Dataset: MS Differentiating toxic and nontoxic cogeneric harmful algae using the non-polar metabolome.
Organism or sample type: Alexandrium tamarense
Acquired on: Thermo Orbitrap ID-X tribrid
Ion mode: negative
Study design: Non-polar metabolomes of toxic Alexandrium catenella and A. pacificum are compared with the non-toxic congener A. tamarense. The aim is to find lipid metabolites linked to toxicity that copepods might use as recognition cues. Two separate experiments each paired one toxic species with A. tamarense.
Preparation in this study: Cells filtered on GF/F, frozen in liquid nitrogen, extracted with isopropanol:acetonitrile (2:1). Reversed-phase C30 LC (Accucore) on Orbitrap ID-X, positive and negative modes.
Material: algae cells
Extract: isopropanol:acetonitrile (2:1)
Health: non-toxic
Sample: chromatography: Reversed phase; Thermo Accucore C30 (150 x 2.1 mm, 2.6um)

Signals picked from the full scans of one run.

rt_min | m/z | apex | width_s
5.62 | 585.473 | 3.1e5 | 4
5.62 | 1088.664 | 1.6e5 | 8
5.62 | 750.550 | 1.5e5 | 8
5.62 | 674.503 | 1.3e5 | 5
5.63 | 1205.957 | 1.2e5 | 3
5.63 | 815.641 | 1.0e5 | 9
5.64 | 1179.959 | 2.7e5 | 4
5.64 | 610.541 | 1.9e5 | 5
5.64 | 997.693 | 1.1e5 | 6
5.64 | 855.636 | 1.0e5 | 5
5.65 | 1860.381 | 4.7e5 | 5
5.66 | 881.652 | 3.7e5 | 6
5.66 | 805.620 | 2.8e5 | 5
5.66 | 528.511 | 1.1e5 | 4
5.66 | 733.610 | 2.6e5 | 5
5.66 | 1353.832 | 1.5e5 | 6
5.66 | 535.474 | 1.4e5 | 6
5.66 | 1177.981 | 1.1e5 | 4
5.67 | 942.660 | 3.1e5 | 7
5.67 | 759.626 | 2.4e5 | 4
5.67 | 998.550 | 2.1e5 | 4
5.67 | 847.646 | 1.6e5 | 6
5.67 | 907.668 | 1.5e5 | 4
5.67 | 949.679 | 1.3e5 | 7
5.67 | 959.683 | 1.1e5 | 4
5.68 | 745.578 | 5.1e5 | 3
5.68 | 1205.974 | 3.4e5 | 4
5.68 | 809.594 | 2.2e5 | 5
5.68 | 1231.973 | 2.1e5 | 4
5.68 | 981.524 | 1.4e5 | 9
5.68 | 1093.496 | 1.3e5 | 3
5.68 | 841.657 | 1.1e5 | 4
5.68 | 1091.497 | 1.1e5 | 3
5.69 | 293.176 | 3.5e5 | 23
5.69 | 737.536 | 3.1e5 | 4
5.69 | 991.688 | 2.1e5 | 7
5.69 | 691.552 | 2.1e5 | 4
5.69 | 708.578 | 2.0e5 | 4
5.69 | 691.599 | 1.9e5 | 5
5.69 | 985.474 | 1.4e5 | 3
5.69 | 1135.735 | 1.2e5 | 7
5.70 | 1006.002 | 6.1e5 | 6
5.70 | 1247.310 | 4.8e5 | 4
5.70 | 595.542 | 2.3e5 | 3
5.70 | 781.543 | 1.7e5 | 4
5.70 | 751.584 | 1.6e5 | 3
5.70 | 437.023 | 1.4e5 | 3
5.70 | 1018.531 | 1.2e5 | 4
5.70 | 1032.018 | 1.1e5 | 2
5.71 | 515.472 | 5.1e5 | 4
5.71 | 593.487 | 3.4e5 | 3
5.71 | 639.477 | 3.3e5 | 3
5.71 | 705.512 | 2.3e5 | 6
5.71 | 663.630 | 1.7e5 | 4
5.71 | 547.399 | 1.5e5 | 3
5.71 | 542.492 | 1.5e5 | 4
5.71 | 687.520 | 1.4e5 | 3
5.71 | 727.507 | 1.3e5 | 3
5.71 | 869.628 | 1.0e5 | 3
5.72 | 777.600 | 4.5e5 | 3
5.72 | 565.405 | 2.5e5 | 3
5.72 | 1490.059 | 2.1e5 | 3
5.72 | 591.404 | 1.8e5 | 4
5.72 | 807.578 | 1.8e5 | 4
5.72 | 564.408 | 1.2e5 | 4
5.72 | 590.408 | 1.1e5 | 3
5.73 | 731.528 | 3.5e5 | 6
5.73 | 1627.066 | 2.4e5 | 4
5.73 | 248.961 | 2.1e5 | 4
5.73 | 1677.081 | 1.6e5 | 2
5.75 | 1832.051 | 2.7e5 | 4
5.75 | 633.619 | 1.5e5 | 7
5.75 | 1896.083 | 1.2e5 | 4
5.75 | 1672.913 | 1.2e5 | 3
5.76 | 799.515 | 2.2e5 | 2
5.76 | 723.484 | 2.0e5 | 6
5.76 | 173.435 | 1.8e5 | 8
5.76 | 1626.063 | 1.6e5 | 4
5.76 | 773.499 | 1.0e5 | 4
5.77 | 848.348 | 4.9e5 | 4
5.77 | 1054.529 | 3.9e5 | 5
5.77 | 1000.529 | 2.4e5 | 6
5.77 | 1990.069 | 1.1e5 | 3
5.77 | 1041.498 | 1.0e5 | 4
5.77 | 1095.523 | 1.2e5 | 4
5.77 | 1133.531 | 1.1e5 | 5
5.77 | 691.501 | 1.1e5 | 6
5.77 | 1042.501 | 1.1e5 | 4
5.77 | 628.552 | 1.1e5 | 6
5.78 | 1119.515 | 2.8e5 | 6
5.79 | 1080.557 | 1.6e5 | 5
5.79 | 778.560 | 1.4e5 | 6
5.79 | 1115.540 | 1.4e5 | 3
5.79 | 212.911 | 1.1e5 | 32
5.79 | 757.543 | 1.0e5 | 4
5.80 | 1055.532 | 1.7e5 | 5
5.80 | 1670.138 | 1.0e5 | 5
5.80 | 1038.546 | 1.0e5 | 6
5.81 | 715.533 | 1.4e5 | 4
5.82 | 724.519 | 4.6e5 | 4
5.83 | 678.529 | 3.6e5 | 4
5.83 | 988.709 | 2.3e5 | 5
5.83 | 1549.084 | 1.9e5 | 4
5.83 | 799.582 | 1.5e5 | 6
5.83 | 555.007 | 1.0e5 | 4
5.84 | 600.512 | 2.3e5 | 4
5.84 | 748.503 | 2.0e5 | 4
5.84 | 826.608 | 2.0e5 | 8
5.84 | 779.598 | 1.2e5 | 9
5.84 | 401.005 | 1.0e5 | 21
5.85 | 789.565 | 3.7e5 | 6
5.85 | 749.605 | 3.2e5 | 6
5.85 | 796.540 | 1.4e5 | 5
5.85 | 750.550 | 1.3e5 | 6
5.85 | 872.564 | 1.0e5 | 5
5.86 | 1576.048 | 2.2e5 | 4
5.86 | 921.503 | 2.1e5 | 6
5.86 | 1662.871 | 1.9e5 | 5
5.86 | 1257.009 | 1.7e5 | 4
5.86 | 857.651 | 1.4e5 | 4
5.87 | 1258.005 | 6.1e5 | 4
5.87 | 967.509 | 4.6e5 | 4
5.87 | 825.604 | 3.4e5 | 9
5.87 | 775.621 | 2.6e5 | 4
5.87 | 815.641 | 1.2e5 | 4
5.88 | 1284.004 | 1.5e5 | 4
5.88 | 495.443 | 1.1e5 | 4
5.88 | 608.526 | 1.1e5 | 6
5.89 | 551.517 | 2.7e5 | 5
5.89 | 672.534 | 1.8e5 | 4
5.89 | 627.476 | 1.6e5 | 5
5.89 | 637.505 | 3.1e5 | 4
5.89 | 907.667 | 1.6e5 | 5
5.89 | 397.889 | 1.5e5 | 8
5.89 | 316.948 | 1.3e5 | 6
5.89 | 1059.715 | 1.1e5 | 7
5.90 | 997.678 | 2.6e5 | 7
5.90 | 170.833 | 1.1e5 | 12
5.90 | 947.663 | 1.1e5 | 9
5.90 | 351.008 | 1.1e5 | 6
5.90 | 337.029 | 1.0e5 | 22
5.91 | 159.975 | 3.0e5 | 8
5.91 | 657.531 | 1.1e5 | 6
5.91 | 1284.021 | 1.1e5 | 3
5.91 | 948.666 | 1.1e5 | 7
5.91 | 960.691 | 1.0e5 | 4
5.92 | 830.592 | 5.8e5 | 5
5.92 | 708.578 | 1.3e5 | 5
5.93 | 707.527 | 6.1e5 | 4
5.93 | 706.531 | 1.5e5 | 4
5.93 | 156.981 | 1.1e5 | 8
5.93 | 884.526 | 1.0e5 | 4
5.95 | 1382.750 | 2.3e5 | 6
5.95 | 1346.749 | 1.6e5 | 5
5.96 | 986.707 | 1.6e5 | 4
5.96 | 709.562 | 1.4e5 | 6
5.96 | 775.515 | 1.0e5 | 5
5.98 | 1047.694 | 2.3e5 | 16
5.99 | 679.552 | 1.6e5 | 5
6.00 | 1255.702 | 4.6e5 | 6
6.00 | 273.017 | 1.2e5 | 29
6.00 | 676.552 | 1.0e5 | 5
6.01 | 817.657 | 4.4e5 | 6
6.01 | 731.527 | 2.1e5 | 6
6.01 | 1044.723 | 1.4e5 | 11
6.01 | 633.619 | 1.3e5 | 17
6.01 | 419.032 | 1.0e5 | 42
6.02 | 627.346 | 1.6e5 | 5
6.02 | 809.609 | 1.1e5 | 11
6.02 | 1048.697 | 1.6e5 | 16
6.03 | 995.576 | 6.5e5 | 6
6.03 | 785.536 | 3.0e5 | 4
6.03 | 667.515 | 2.4e5 | 4
6.03 | 716.552 | 1.8e5 | 6
6.03 | 1043.720 | 1.3e5 | 12
6.04 | 259.002 | 1.3e5 | 24
6.05 | 291.008 | 1.5e5 | 23
6.05 | 843.672 | 1.4e5 | 6
6.06 | 1093.736 | 1.5e5 | 9
6.06 | 355.019 | 1.5e5 | 26
6.06 | 493.427 | 1.1e5 | 4
6.08 | 719.594 | 5.2e5 | 5
6.08 | 226.995 | 1.2e5 | 24
6.09 | 787.610 | 1.3e5 | 5
6.10 | 248.961 | 4.0e5 | 11
6.10 | 1147.713 | 3.9e5 | 6
6.11 | 341.145 | 1.1e5 | 19
6.12 | 680.515 | 3.0e5 | 6
6.12 | 791.615 | 1.6e5 | 4
6.13 | 693.531 | 4.6e5 | 5
6.13 | 749.499 | 2.9e5 | 9
6.13 | 566.551 | 2.2e5 | 5
6.13 | 670.563 | 2.1e5 | 4
6.13 | 654.500 | 1.8e5 | 6
6.13 | 433.012 | 1.1e5 | 24
6.14 | 629.547 | 4.4e5 | 4
6.14 | 1180.117 | 2.7e5 | 3
6.14 | 638.553 | 3.6e5 | 4
6.14 | 762.548 | 1.3e5 | 5
6.15 | 898.580 | 2.9e5 | 4
